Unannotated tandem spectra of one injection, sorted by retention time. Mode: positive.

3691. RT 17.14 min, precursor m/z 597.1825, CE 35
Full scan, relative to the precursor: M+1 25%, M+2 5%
# m/z,intensity
441.064,76
459.070,1000
476.959,142
483.125,130
513.082,64
524.985,572
543.021,233
560.372,61
561.014,865
578.813,412

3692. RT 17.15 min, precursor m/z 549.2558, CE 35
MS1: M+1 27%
# m/z,intensity
207.238,597
386.229,615
387.249,883
451.305,681
452.366,587
513.435,559
515.036,392
530.577,811
531.263,427
537.039,1000

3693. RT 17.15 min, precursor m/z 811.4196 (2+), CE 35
# m/z,intensity
666.186,112
667.028,61
680.227,378
681.021,119
722.789,97
736.947,1000
788.584,193
1164.453,76
1165.518,153
1222.549,79

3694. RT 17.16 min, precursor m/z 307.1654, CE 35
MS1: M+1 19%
# m/z,intensity
98.101,39
130.112,138
143.137,69
147.096,90
161.142,1000
187.215,14
261.226,136
279.922,11
289.090,22
290.201,14

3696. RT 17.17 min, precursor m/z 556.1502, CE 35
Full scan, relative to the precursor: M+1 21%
# m/z,intensity
273.096,1000
284.141,18
314.999,27
393.905,121
417.159,12
434.944,471

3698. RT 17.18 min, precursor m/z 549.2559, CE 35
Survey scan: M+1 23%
# m/z,intensity
348.265,421
369.103,309
387.311,1000
416.918,434
451.255,461
499.132,297
513.142,333
531.121,975
531.811,328
537.092,348

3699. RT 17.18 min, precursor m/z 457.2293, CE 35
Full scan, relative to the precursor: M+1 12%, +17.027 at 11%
# m/z,intensity
295.049,13
304.209,36
359.258,45
411.063,26
421.082,20
439.208,1000
440.083,33
448.268,32

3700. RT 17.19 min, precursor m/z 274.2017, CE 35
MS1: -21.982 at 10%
# m/z,intensity
212.259,1000
256.221,589

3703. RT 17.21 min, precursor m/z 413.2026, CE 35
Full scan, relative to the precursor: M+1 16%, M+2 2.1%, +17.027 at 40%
# m/z,intensity
250.902,671
292.363,705
311.053,498
355.188,475
363.309,827
364.903,413
394.411,797
395.358,1000
396.250,791
398.240,533

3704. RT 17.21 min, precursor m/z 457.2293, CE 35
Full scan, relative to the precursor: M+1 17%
# m/z,intensity
304.250,30
358.162,18
359.246,45
376.933,18
391.675,26
396.262,16
409.162,16
439.143,1000
440.244,46
447.716,35

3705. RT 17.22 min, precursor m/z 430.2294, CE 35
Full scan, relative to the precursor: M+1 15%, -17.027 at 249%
# m/z,intensity
127.143,36
145.038,148
163.052,386
250.190,96
250.837,1000
270.987,14
289.120,19
324.985,419
412.070,85
412.752,124

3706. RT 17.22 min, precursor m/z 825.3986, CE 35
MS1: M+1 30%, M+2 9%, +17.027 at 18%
# m/z,intensity
277.139,752
289.084,408
422.084,246
467.233,1000
565.539,290
586.560,296
793.331,261
802.833,735
807.406,265
808.264,574

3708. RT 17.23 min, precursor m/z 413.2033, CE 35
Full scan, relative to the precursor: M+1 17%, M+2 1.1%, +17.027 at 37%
# m/z,intensity
145.064,381
221.027,500
251.028,1000
293.094,716
347.113,349
381.318,642
395.191,679
396.429,352
398.410,285
406.733,405

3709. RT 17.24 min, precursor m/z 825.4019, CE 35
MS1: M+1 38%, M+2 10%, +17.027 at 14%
# m/z,intensity
392.974,104
467.161,1000
489.169,129
626.753,79
663.099,101
695.067,77
702.557,87
743.098,145
790.422,58
808.217,90

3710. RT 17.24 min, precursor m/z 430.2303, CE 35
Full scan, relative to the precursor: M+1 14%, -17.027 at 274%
# m/z,intensity
127.154,42
145.103,171
163.044,311
250.915,1000
271.091,13
288.731,25
325.045,404
412.126,54
412.780,131

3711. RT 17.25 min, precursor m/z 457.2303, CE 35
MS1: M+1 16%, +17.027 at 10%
# m/z,intensity
261.167,104
266.941,91
302.804,141
306.356,82
369.362,221
375.959,108
437.213,75
439.212,1000
440.191,63
450.482,93

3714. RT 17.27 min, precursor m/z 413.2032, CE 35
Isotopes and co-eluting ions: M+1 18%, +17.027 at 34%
# m/z,intensity
263.161,374
293.048,1000
301.103,429
323.147,839
346.209,491
349.088,461
381.455,617
382.841,947
395.450,616
396.395,548

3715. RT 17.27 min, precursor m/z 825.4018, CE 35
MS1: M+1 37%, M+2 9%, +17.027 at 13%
# m/z,intensity
305.188,71
467.141,1000
663.305,197
694.972,66
737.172,83
743.440,323
751.847,90
783.138,138
794.311,203
812.240,161

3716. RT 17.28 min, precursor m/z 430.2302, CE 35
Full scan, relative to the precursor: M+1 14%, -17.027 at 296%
# m/z,intensity
127.072,38
145.080,149
162.914,288
250.822,1000
270.908,19
288.843,27
324.986,295
411.840,36
412.680,145

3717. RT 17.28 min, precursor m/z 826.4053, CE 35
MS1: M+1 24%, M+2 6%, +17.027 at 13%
# m/z,intensity
467.210,603
681.882,224
695.655,447
727.282,318
743.621,241
744.405,276
752.536,1000
786.455,222
808.669,710
813.798,270

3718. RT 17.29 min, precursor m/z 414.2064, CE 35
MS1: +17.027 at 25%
# m/z,intensity
234.254,151
276.833,186
294.721,296
332.897,286
345.982,474
349.701,181
355.348,155
395.165,177
396.247,1000
397.189,500

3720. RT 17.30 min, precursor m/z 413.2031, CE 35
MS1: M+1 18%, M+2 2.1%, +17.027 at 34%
# m/z,intensity
251.028,181
274.182,94
312.335,133
322.899,148
353.094,115
381.352,133
394.376,465
395.239,1000
396.480,302
399.217,90

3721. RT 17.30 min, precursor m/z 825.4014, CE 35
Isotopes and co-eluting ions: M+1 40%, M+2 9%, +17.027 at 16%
# m/z,intensity
412.993,562
467.083,1000
578.973,281
600.490,345
695.139,489
733.045,617
737.853,477
750.641,632
802.469,551
813.145,235

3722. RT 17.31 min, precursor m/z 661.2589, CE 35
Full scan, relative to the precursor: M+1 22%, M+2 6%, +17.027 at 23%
# m/z,intensity
411.115,170
454.762,866
469.125,227
496.179,325
514.269,705
532.100,232
603.109,260
628.126,341
643.322,1000
652.815,200

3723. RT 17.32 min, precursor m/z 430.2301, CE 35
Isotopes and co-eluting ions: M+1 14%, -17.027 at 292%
# m/z,intensity
145.030,156
162.951,343
250.816,1000
274.216,69
325.062,623
343.409,41
355.358,110
412.333,302
413.347,92
421.356,43

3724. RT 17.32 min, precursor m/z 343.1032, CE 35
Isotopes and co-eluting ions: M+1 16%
# m/z,intensity
181.125,959
216.986,294
230.168,394
235.870,306
277.859,477
283.022,415
298.902,678
307.367,546
311.353,291
325.115,1000

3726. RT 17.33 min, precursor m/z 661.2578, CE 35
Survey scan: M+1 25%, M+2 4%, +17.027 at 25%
# m/z,intensity
439.532,262
495.998,599
498.486,203
514.360,1000
532.270,516
538.917,284
586.343,510
625.064,215
643.328,976
649.918,187

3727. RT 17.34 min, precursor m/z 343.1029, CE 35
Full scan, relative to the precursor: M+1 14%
# m/z,intensity
181.130,660
191.168,557
273.795,298
275.019,409
280.253,347
283.211,519
285.289,370
314.823,290
315.833,327
325.201,1000

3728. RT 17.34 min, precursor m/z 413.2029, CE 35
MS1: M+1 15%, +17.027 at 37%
# m/z,intensity
205.220,75
233.267,155
251.220,88
266.227,91
293.030,107
332.289,120
344.839,136
367.052,161
381.237,192
395.130,1000

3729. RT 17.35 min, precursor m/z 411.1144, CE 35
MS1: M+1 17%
# m/z,intensity
144.047,905
145.147,804
186.229,201
217.258,171
248.916,142
262.114,110
280.216,179
347.764,149
365.073,169
392.692,1000

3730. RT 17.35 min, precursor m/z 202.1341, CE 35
# m/z,intensity
85.040,110
129.869,150
132.093,471
156.118,242
159.088,1000
167.049,173
174.132,423
174.952,311
184.161,201
192.929,155

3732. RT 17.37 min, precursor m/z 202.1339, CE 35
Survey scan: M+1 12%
# m/z,intensity
98.098,123
113.065,123
132.061,357
156.192,399
159.136,1000
166.136,286
172.168,139
174.077,341
174.959,211
193.120,100

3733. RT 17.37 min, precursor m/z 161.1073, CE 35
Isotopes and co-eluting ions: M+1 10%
# m/z,intensity
144.073,1000

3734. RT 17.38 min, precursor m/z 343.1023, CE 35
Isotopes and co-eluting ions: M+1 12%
# m/z,intensity
112.149,177
129.147,375
181.170,385
222.784,99
233.256,111
269.293,1000
274.250,190
275.236,113
278.242,262
325.027,286

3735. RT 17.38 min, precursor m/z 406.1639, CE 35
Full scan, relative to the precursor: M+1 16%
# m/z,intensity
259.109,1000
285.139,22
308.042,10
313.131,13
331.211,13
388.229,34

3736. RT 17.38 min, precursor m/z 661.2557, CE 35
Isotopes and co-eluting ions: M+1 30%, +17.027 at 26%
# m/z,intensity
308.086,62
336.240,140
386.179,72
478.401,35
496.179,340
497.151,76
514.174,1000
532.327,61
586.323,125
643.093,193

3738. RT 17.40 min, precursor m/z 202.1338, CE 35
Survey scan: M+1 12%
# m/z,intensity
113.098,598
130.048,224
131.956,349
156.151,274
159.029,1000
160.034,217
166.116,659
174.076,497
175.111,252
184.066,259

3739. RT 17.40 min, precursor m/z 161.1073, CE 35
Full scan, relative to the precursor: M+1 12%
# m/z,intensity
144.103,1000

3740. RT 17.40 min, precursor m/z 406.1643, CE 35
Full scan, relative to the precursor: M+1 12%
# m/z,intensity
259.131,1000
285.103,23
313.165,13
388.129,40

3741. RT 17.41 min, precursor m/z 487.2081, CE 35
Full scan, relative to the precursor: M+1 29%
# m/z,intensity
144.093,890
161.145,1000
324.236,14
325.150,12
327.275,15

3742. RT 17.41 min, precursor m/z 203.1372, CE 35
# m/z,intensity
112.129,384
119.145,175
130.918,227
157.084,231
160.084,221
161.059,193
175.095,1000
176.026,176
185.099,674
192.948,191

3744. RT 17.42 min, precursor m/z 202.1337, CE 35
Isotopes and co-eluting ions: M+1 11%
# m/z,intensity
85.044,141
113.077,355
130.056,111
156.129,431
159.080,1000
160.195,134
166.157,400
173.988,810
175.053,625
185.083,107

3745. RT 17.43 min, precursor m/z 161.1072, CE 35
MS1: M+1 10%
# m/z,intensity
144.095,1000

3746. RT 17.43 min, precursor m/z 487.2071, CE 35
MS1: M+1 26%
# m/z,intensity
161.172,1000

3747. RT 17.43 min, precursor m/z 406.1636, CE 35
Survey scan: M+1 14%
# m/z,intensity
259.158,1000
285.043,24
313.105,13
331.227,11
388.204,43

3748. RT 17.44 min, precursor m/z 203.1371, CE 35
# m/z,intensity
99.136,199
155.164,509
157.019,523
159.037,901
159.989,162
161.142,243
175.166,415
176.031,447
185.129,1000
186.018,464

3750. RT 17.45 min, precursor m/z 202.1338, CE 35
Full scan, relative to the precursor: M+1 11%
# m/z,intensity
98.101,236
113.082,134
131.907,151
156.079,330
159.086,720
160.796,157
167.135,394
174.021,1000
174.876,275
184.024,332

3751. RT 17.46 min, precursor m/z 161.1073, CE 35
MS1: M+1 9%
# m/z,intensity
144.133,1000

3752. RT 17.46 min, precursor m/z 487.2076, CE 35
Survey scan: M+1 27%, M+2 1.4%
# m/z,intensity
143.010,67
144.086,854
161.127,1000

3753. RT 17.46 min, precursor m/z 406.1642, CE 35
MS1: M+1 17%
# m/z,intensity
156.128,10
259.183,1000
285.023,24
308.185,12
313.035,11
331.044,11
388.198,45

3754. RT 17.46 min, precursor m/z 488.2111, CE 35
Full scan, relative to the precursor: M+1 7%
# m/z,intensity
144.124,1000
161.056,915
162.103,685
325.369,11
326.341,14
328.358,12
406.900,12
435.144,15
470.436,17

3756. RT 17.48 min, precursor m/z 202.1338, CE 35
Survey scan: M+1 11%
# m/z,intensity
113.007,308
130.055,271
138.001,217
156.041,448
159.164,630
166.086,508
167.202,272
174.066,1000
175.089,859
184.163,353

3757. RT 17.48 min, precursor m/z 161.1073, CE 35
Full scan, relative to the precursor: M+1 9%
# m/z,intensity
144.130,1000

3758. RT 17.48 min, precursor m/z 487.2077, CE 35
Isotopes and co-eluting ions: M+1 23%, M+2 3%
# m/z,intensity
143.308,125
144.127,918
161.092,1000

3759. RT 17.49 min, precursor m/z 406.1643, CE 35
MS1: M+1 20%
# m/z,intensity
156.141,12
259.116,1000
285.024,21
308.219,10
312.990,16
331.186,13
388.169,37

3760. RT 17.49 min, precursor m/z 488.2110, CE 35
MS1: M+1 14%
# m/z,intensity
143.152,117
144.148,1000
145.135,610
161.072,919
162.155,619
413.410,28
472.951,12

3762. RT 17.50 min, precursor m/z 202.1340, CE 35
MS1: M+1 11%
# m/z,intensity
113.137,94
118.010,82
132.053,253
156.187,234
159.172,161
166.029,438
167.131,248
174.041,1000
175.079,632
184.158,208

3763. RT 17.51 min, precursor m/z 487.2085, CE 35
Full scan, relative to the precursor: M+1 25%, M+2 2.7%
# m/z,intensity
143.167,74
144.117,962
161.099,1000
325.149,27

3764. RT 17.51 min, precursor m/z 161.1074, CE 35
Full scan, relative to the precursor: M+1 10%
# m/z,intensity
144.116,1000

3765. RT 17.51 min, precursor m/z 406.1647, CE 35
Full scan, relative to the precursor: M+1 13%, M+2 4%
# m/z,intensity
156.139,15
259.109,1000
284.942,20
308.158,11
312.989,15
331.116,16
388.196,51

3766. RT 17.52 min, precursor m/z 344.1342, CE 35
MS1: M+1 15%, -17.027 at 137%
# m/z,intensity
119.125,17
147.096,689
165.037,1000
180.152,95
182.030,69
308.339,34
308.972,122
327.155,15

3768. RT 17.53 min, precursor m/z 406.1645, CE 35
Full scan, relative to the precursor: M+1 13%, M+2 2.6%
# m/z,intensity
156.159,12
259.131,1000
277.028,14
285.032,19
308.128,10
313.043,19
331.110,11
388.160,48

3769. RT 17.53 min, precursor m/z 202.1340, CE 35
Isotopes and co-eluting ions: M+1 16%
# m/z,intensity
132.078,182
138.171,180
146.133,130
156.182,525
158.207,107
159.110,324
166.011,356
174.020,1000
175.070,757
184.052,821

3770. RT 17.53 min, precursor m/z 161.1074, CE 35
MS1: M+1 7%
# m/z,intensity
144.122,1000

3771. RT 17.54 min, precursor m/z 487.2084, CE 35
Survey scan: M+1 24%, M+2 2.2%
# m/z,intensity
144.158,1000
161.138,961
324.300,23
325.169,135
441.108,21
469.090,18

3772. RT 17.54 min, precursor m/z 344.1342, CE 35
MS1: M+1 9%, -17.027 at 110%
# m/z,intensity
119.100,16
147.099,686
165.064,1000
180.045,85
182.007,92
276.026,12
309.016,141
327.335,10

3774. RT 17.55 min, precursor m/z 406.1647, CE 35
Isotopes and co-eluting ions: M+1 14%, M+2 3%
# m/z,intensity
156.091,15
259.142,1000
277.028,17
285.085,30
308.197,13
313.138,13
331.088,15
388.098,62

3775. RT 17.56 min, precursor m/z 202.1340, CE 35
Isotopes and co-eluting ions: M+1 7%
# m/z,intensity
115.938,313
130.111,398
138.091,422
145.074,269
159.157,467
166.077,580
167.129,299
174.153,1000
175.094,516
184.137,469

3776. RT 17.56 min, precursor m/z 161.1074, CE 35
# m/z,intensity
144.135,1000

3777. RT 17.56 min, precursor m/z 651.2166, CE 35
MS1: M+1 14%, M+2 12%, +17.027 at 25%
# m/z,intensity
445.392,708
463.381,1000
471.158,510
489.234,323
546.008,293
561.012,600
567.286,944
596.940,906
607.453,568
633.213,992

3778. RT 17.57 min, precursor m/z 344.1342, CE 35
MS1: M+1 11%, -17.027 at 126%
# m/z,intensity
119.118,27
147.060,670
165.069,1000
180.146,104
182.027,70
276.070,24
308.846,173
326.148,13
327.185,31

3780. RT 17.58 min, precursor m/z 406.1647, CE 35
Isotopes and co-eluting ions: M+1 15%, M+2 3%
# m/z,intensity
227.155,11
259.100,1000
277.119,25
285.066,19
313.103,17
388.093,73

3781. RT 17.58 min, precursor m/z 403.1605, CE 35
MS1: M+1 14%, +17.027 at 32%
# m/z,intensity
191.013,251
241.211,727
270.242,490
274.210,1000
275.013,183
344.272,259
357.391,612
359.120,473
374.414,204
385.305,963

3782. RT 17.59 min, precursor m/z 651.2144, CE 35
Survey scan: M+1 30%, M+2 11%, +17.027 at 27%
# m/z,intensity
279.332,577
325.198,347
407.361,438
438.801,404
463.187,942
489.208,604
495.894,330
560.014,747
615.277,406
633.134,1000

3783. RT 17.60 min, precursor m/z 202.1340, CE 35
# m/z,intensity
113.122,196
130.064,146
131.150,139
138.112,217
148.061,61
159.150,576
170.972,124
174.080,1000
175.079,403
181.110,68

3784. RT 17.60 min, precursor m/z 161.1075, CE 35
# m/z,intensity
144.074,1000

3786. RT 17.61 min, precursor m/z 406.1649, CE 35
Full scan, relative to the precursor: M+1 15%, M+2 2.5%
# m/z,intensity
156.152,12
179.074,11
259.137,1000
276.965,45
284.959,18
308.165,11
313.215,14
331.146,13
388.162,101

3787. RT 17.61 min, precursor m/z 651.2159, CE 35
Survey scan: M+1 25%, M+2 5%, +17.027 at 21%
# m/z,intensity
376.362,686
438.779,347
449.407,314
463.213,649
480.163,1000
486.117,463
534.224,617
588.946,508
607.342,381
633.382,403

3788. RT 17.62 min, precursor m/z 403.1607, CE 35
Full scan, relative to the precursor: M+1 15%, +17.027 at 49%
# m/z,intensity
201.154,433
343.880,327
359.849,379
372.955,488
384.873,739
386.325,472
387.168,728
388.792,581
389.939,616
394.290,1000

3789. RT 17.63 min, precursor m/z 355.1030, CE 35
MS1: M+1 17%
# m/z,intensity
145.129,35
163.045,1000

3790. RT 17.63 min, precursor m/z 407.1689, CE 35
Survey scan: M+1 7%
# m/z,intensity
259.166,508
260.117,1000
277.016,21
278.156,52
286.095,21
309.083,12
314.265,22
332.125,14
389.155,165

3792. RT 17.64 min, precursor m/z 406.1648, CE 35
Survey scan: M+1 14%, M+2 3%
# m/z,intensity
156.179,12
179.143,11
259.126,1000
277.030,62
285.125,15
308.146,13
313.057,22
331.093,13
388.143,114

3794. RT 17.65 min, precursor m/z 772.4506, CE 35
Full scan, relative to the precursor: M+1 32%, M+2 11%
# m/z,intensity
592.399,213
754.380,1000

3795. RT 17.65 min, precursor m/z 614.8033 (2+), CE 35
# m/z,intensity
339.157,149
399.208,137
448.232,341
449.210,1000
450.208,179
452.232,201
501.195,144
594.388,151
596.435,558
597.306,225

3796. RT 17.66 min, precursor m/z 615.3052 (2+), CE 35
# m/z,intensity
436.085,157
449.294,189
450.290,300
501.642,154
569.462,193
588.442,178
593.489,168
597.210,1000
633.895,124
773.170,156

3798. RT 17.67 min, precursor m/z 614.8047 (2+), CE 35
# m/z,intensity
313.344,103
434.456,119
448.403,325
449.278,648
450.363,128
530.601,177
555.494,117
596.332,1000
597.442,96
703.389,119

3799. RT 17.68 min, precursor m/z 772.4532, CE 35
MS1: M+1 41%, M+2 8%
# m/z,intensity
435.177,10
592.485,210
754.402,1000

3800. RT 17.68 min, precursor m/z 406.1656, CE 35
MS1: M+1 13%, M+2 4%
# m/z,intensity
179.072,15
259.150,1000
276.982,69
285.041,21
308.125,13
312.972,26
331.121,12
388.084,120

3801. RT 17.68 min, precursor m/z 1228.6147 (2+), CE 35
# m/z,intensity
430.405,39
592.435,312
610.343,25
754.378,189
772.379,26
916.500,22
1048.576,312
1066.467,35
1078.440,30
1210.479,1000

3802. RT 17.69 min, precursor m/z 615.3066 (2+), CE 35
# m/z,intensity
270.281,311
347.285,364
381.003,376
449.248,307
475.576,262
492.384,275
589.033,338
597.292,1000
603.442,317
863.812,252

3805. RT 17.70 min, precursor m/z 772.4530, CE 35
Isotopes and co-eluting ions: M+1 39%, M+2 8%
# m/z,intensity
592.430,205
754.450,1000

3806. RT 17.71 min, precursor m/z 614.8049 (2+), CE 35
# m/z,intensity
384.058,88
433.271,86
448.280,521
449.297,833
450.354,221
451.970,253
483.692,145
596.296,1000
597.337,97
605.524,99

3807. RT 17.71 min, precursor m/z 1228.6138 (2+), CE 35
# m/z,intensity
430.422,44
592.400,282
610.402,25
754.483,182
772.281,33
916.487,33
1048.474,268
1066.477,19
1078.404,33
1210.466,1000

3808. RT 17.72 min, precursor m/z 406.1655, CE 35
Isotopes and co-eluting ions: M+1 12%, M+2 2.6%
# m/z,intensity
179.122,16
259.160,1000
277.095,75
285.098,19
308.136,15
313.155,22
331.150,14
388.111,128

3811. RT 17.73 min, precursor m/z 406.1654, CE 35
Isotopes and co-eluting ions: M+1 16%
# m/z,intensity
156.192,14
179.143,11
259.106,1000
277.024,71
285.007,16
308.054,19
313.031,27
331.168,14
388.227,128

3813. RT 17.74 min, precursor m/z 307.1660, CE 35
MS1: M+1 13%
# m/z,intensity
98.089,58
143.187,161
147.112,136
161.116,1000
187.071,19
261.200,148
263.208,16
271.213,16
289.167,48

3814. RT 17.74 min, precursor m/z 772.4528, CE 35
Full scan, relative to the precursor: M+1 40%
# m/z,intensity
592.431,223
610.355,12
754.371,1000

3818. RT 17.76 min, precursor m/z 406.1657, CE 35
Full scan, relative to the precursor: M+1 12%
# m/z,intensity
156.133,16
179.129,12
259.145,1000
277.028,75
285.010,18
308.194,14
313.142,28
331.012,11
388.169,134

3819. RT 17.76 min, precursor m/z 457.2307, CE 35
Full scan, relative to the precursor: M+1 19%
# m/z,intensity
213.160,626
260.248,646
295.152,478
328.933,309
332.196,375
336.345,376
342.244,896
389.434,369
411.204,1000
439.185,712

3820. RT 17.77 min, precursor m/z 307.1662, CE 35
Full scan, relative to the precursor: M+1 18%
# m/z,intensity
130.100,140
143.125,160
147.083,145
157.124,38
161.119,1000
187.031,15
261.213,127
263.195,15
280.012,22
289.173,50

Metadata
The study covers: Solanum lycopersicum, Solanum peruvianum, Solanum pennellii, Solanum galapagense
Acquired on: LTQ-FT (Thermo Fisher Scientific)
Sample: tissue: fruit; organism: Solanum galapagense; cultivar: LA1408
Study: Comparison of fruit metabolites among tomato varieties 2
